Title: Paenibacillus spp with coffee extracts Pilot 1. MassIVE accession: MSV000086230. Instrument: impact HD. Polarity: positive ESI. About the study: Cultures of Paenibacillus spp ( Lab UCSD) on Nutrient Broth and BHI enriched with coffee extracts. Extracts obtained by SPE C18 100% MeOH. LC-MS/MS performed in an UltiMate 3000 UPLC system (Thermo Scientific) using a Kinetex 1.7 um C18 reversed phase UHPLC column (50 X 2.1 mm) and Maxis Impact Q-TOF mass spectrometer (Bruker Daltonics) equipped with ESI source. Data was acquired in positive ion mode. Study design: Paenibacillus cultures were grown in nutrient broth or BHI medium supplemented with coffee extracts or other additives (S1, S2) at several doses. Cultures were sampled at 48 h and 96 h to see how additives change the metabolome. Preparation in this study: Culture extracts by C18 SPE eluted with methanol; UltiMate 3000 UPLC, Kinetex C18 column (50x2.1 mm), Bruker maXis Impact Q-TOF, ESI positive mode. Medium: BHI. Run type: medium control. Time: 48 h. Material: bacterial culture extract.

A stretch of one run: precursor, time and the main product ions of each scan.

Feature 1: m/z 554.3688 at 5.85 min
mz_values = [117.060, 120.049, 195.066, 229.135, 245.093, 326.195, 552.435, 554.369]
intensity_values = [8, 6, 9, 8, 5, 11, 5, 999]

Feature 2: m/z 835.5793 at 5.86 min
mz_values = [229.134, 245.097, 537.487, 765.529, 833.558, 835.579]
intensity_values = [6, 8, 6, 6, 18, 999]

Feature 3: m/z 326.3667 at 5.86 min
mz_values = [184.183, 186.199, 187.203, 326.366]
intensity_values = [27, 306, 61, 999]

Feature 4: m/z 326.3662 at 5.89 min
mz_values = [184.184, 186.198, 187.203, 326.366]
intensity_values = [31, 340, 42, 999]

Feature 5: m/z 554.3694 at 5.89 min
mz_values = [70.026, 183.123, 229.137, 244.112, 263.125, 326.195, 353.257, 360.180, 551.333, 554.368]
intensity_values = [10, 12, 18, 16, 14, 18, 14, 16, 9, 999]

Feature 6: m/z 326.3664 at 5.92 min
mz_values = [110.039, 169.109, 184.182, 186.199, 187.202, 326.366]
intensity_values = [13, 16, 25, 296, 37, 999]

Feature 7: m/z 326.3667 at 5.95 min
mz_values = [184.183, 186.199, 187.201, 326.366]
intensity_values = [23, 291, 21, 999]

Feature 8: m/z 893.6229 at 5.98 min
mz_values = [353.255, 383.220, 893.622]
intensity_values = [6, 6, 999]

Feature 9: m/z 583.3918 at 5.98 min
mz_values = [214.945, 228.966, 304.250, 519.254, 583.391]
intensity_values = [6, 7, 10, 13, 999]

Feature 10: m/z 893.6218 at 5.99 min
mz_values = [383.222, 893.622]
intensity_values = [10, 999]

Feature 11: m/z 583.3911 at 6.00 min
mz_values = [117.059, 214.948, 228.965, 304.247, 519.255, 558.014, 583.390]
intensity_values = [5, 12, 13, 12, 17, 6, 999]

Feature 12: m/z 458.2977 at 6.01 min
mz_values = [104.957, 172.953, 178.112, 184.868, 186.970, 223.135, 229.133, 251.134, 456.109, 458.297]
intensity_values = [73, 50, 23, 32, 35, 33, 41, 31, 24, 999]
